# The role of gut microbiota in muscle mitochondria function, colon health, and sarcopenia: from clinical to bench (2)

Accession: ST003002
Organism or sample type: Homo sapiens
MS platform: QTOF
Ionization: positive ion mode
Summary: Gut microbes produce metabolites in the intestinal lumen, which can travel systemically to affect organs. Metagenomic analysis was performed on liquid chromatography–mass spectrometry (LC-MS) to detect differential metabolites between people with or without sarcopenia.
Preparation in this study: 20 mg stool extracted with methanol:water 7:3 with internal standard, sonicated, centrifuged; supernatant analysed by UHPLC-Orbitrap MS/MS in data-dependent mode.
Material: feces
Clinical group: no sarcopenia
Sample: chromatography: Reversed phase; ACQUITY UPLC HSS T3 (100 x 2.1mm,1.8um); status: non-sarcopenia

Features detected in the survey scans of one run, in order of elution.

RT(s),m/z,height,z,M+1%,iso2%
204,183.1,2.1e3,-,-,-
204,435.0,6.5e2,-,-,-
204,211.1,4.4e2,-,-,-
204,353.2,3.3e2,-,-,-
204,437.0,8.0e2,-,-,-
204,495.0,5.2e2,-,-,-
204,461.2,4.1e2,-,-,-
204,223.1,3.9e2,-,-,-
204,218.0,3.8e2,-,-,-
204,325.2,3.7e2,-,-,-
204,277.2,3.3e2,-,-,-
204,391.2,3.2e2,-,-,-
205,306.2,1.0e3,-,-,-
205,325.2,8.9e2,-,-,-
205,281.1,7.1e2,-,-,-
205,338.2,6.9e2,-,-,-
205,321.1,6.4e2,-,-,-
205,269.1,4.2e2,-,-,-
205,115.1,3.7e2,-,-,-
205,111.0,3.3e2,-,-,-
205,253.1,3.1e2,-,-,-
205,310.1,3.1e2,-,-,-
205,261.2,2.5e2,-,-,-
205,266.1,6.4e2,-,-,-
205,95.1,5.0e2,-,-,-
205,344.3,4.9e2,-,-,-
205,349.2,4.5e2,-,-,-
205,377.2,3.7e2,-,-,-
205,153.1,3.0e2,-,-,-
205,309.1,2.9e2,-,-,-
205,113.0,2.8e2,-,-,-
206,352.2,3.2e2,-,-,-
206,253.1,2.6e2,-,-,-
206,316.2,1.8e3,-,-,-
206,230.2,1.4e3,-,-,-
206,286.1,7.1e2,-,-,-
206,209.1,6.4e2,-,-,-
206,258.2,5.5e2,-,-,-
206,308.1,2.9e2,-,-,-
206,295.1,2.7e2,-,-,-
207,376.2,1.4e3,-,-,-
207,232.2,1.3e3,-,-,-
207,307.2,7.3e2,-,-,-
207,604.4,6.6e2,-,-,-
207,311.1,3.7e2,-,-,-
207,213.1,2.4e2,-,-,-
207,279.2,1.8e3,1,29,-
207,254.1,1.1e3,-,-,-
207,232.2,1.0e3,-,-,-
207,143.0,7.9e2,-,-,-
207,301.2,5.9e2,-,-,-
207,214.1,5.3e2,-,-,-
207,609.3,3.5e2,-,-,-
207,291.1,3.3e2,-,-,-
208,581.3,1.3e3,-,-,-
208,543.3,4.5e2,-,-,-
208,131.9,3.1e2,-,-,-
208,521.3,4.6e2,-,-,-
209,516.3,8.0e2,-,-,-
209,245.2,1.2e3,-,-,-
209,362.2,7.3e2,-,-,-
210,363.2,6.8e2,-,-,-
210,265.1,5.1e2,-,-,-
210,250.2,3.4e2,-,-,-
210,181.1,6.6e2,-,-,-
210,339.2,6.4e2,-,-,-
210,207.1,5.2e2,-,-,-
210,336.2,4.0e2,-,-,-
210,94.0,3.1e2,-,-,-
210,287.2,3.1e2,-,-,-
211,541.3,1.6e3,-,-,-
211,534.3,7.9e2,-,-,-
211,283.1,6.7e2,-,-,-
211,169.1,2.7e2,-,-,-
211,191.1,1.6e3,-,-,-
211,245.2,1.4e3,-,-,-
211,304.2,9.6e2,-,-,-
211,539.3,6.6e2,-,-,-
211,81.1,4.4e2,-,-,-
212,209.1,2.4e3,1,22,22
212,227.1,2.3e3,-,-,-
212,181.1,1.2e3,-,-,-
212,225.1,1.1e3,-,-,-
212,163.1,9.7e2,-,-,-
212,167.1,9.1e2,-,-,-
212,239.1,8.5e2,-,-,-
212,146.1,6.3e2,-,-,-
212,170.1,6.0e2,-,-,-
212,283.1,5.9e2,-,-,-
212,165.1,5.8e2,-,-,-
212,79.1,5.0e2,-,-,-
212,325.2,3.8e2,-,-,-
212,149.1,3.6e2,-,-,-
212,295.2,3.0e2,-,-,-
212,309.2,2.9e2,-,-,-
212,255.1,2.3e2,-,-,-
212,404.2,1.1e3,1,24,-
212,339.2,9.5e2,-,-,-
212,91.1,3.9e2,-,-,-
212,195.1,3.3e2,-,-,-
212,100.1,2.7e2,-,-,-
213,426.2,9.2e2,-,-,-
213,281.1,7.6e2,-,-,-
213,361.2,7.0e2,-,-,-
213,107.1,4.2e2,-,-,-
213,267.1,1.9e3,-,-,-
213,193.1,1.6e3,-,-,-
213,356.1,1.5e3,-,-,-
213,321.3,1.3e3,-,-,-
213,251.1,1.3e3,-,-,-
213,135.1,1.1e3,-,-,-
213,648.4,8.7e2,-,-,-
213,239.1,8.1e2,-,-,-
213,153.1,6.3e2,-,-,-
213,133.1,5.0e2,-,-,-
213,283.2,4.7e2,-,-,-
213,653.3,4.3e2,-,-,-
213,113.1,4.1e2,-,-,-
213,147.1,3.7e2,-,-,-
213,213.1,3.7e2,-,-,-
213,309.1,2.7e2,-,-,-
214,323.2,2.3e3,1,16,-
214,345.1,1.2e3,-,-,-
214,195.1,8.5e2,-,-,-
214,253.1,8.3e2,-,-,-
214,93.1,4.3e2,-,-,-
214,379.2,4.2e2,-,-,-
214,124.1,4.2e2,-,-,-
214,358.1,4.0e2,-,-,-
214,198.0,4.0e2,-,-,-
214,231.1,3.7e2,-,-,-
214,141.1,3.5e2,-,-,-
214,313.2,4.3e2,-,-,-
214,306.2,4.0e2,-,-,-
214,123.1,3.5e2,-,-,-
215,625.3,2.2e3,1,21,-
215,361.2,5.7e2,-,-,-
215,199.1,4.5e2,-,-,-
215,587.3,4.3e2,-,-,-
215,269.2,7.4e2,-,-,-
216,270.1,1.4e3,-,-,-
216,262.2,1.3e3,1,27,-
216,248.2,4.1e2,-,-,-
216,70.0,3.4e2,-,-,-
216,560.3,1.5e3,-,-,-
216,565.3,8.4e2,-,-,-
216,127.1,3.7e2,-,-,-
216,294.2,3.6e2,-,-,-
217,375.2,6.6e2,-,-,-
217,272.1,4.7e2,-,-,-
217,324.2,4.4e2,-,-,-
217,475.3,4.2e2,-,-,-
217,330.2,4.1e2,-,-,-
217,109.1,3.8e2,-,-,-
217,585.3,1.7e3,1,27,-
217,227.2,6.4e2,-,-,-
217,453.3,6.2e2,-,-,-
217,271.2,5.9e2,-,-,-
217,266.1,5.3e2,-,-,-
217,53.0,3.0e2,-,-,-
218,341.2,1.5e3,-,-,-
218,223.1,6.2e2,-,-,-
218,285.1,4.6e2,-,-,-
218,263.0,2.8e2,-,-,-
218,360.2,1.2e3,-,-,-
218,284.2,8.0e2,-,-,-
218,578.3,5.0e2,-,-,-
218,94.0,3.7e2,-,-,-
218,205.1,3.0e2,-,-,-
219,281.1,6.5e2,-,-,-
219,334.2,4.6e2,-,-,-
219,320.2,3.8e2,-,-,-
219,424.2,3.4e2,-,-,-
219,325.2,1.8e3,-,-,-
219,692.4,8.9e2,-,-,-
219,489.2,7.5e2,-,-,-
219,241.1,5.4e2,-,-,-
219,241.1,4.8e2,-,-,-
219,125.1,4.3e2,-,-,-
219,363.2,3.1e2,-,-,-
219,297.1,2.9e2,-,-,-
219,130.2,2.5e2,-,-,-
220,138.1,2.4e3,-,-,-
220,347.2,1.6e3,-,-,-
220,182.1,1.4e3,-,-,-
220,164.1,8.4e2,-,-,-
220,345.1,1.3e3,-,-,-
220,210.1,1.3e3,-,-,-
220,323.2,1.2e3,-,-,-
220,110.1,1.1e3,-,-,-
220,375.2,9.6e2,-,-,-
220,254.1,4.2e2,-,-,-
221,306.0,4.1e2,-,-,-
221,91.1,3.1e2,-,-,-
221,229.2,2.4e3,1,13,-
221,316.2,5.8e2,-,-,-
221,249.1,2.8e2,-,-,-
222,211.1,1.0e3,-,-,-
222,251.1,5.5e2,-,-,-
222,225.1,5.5e2,-,-,-
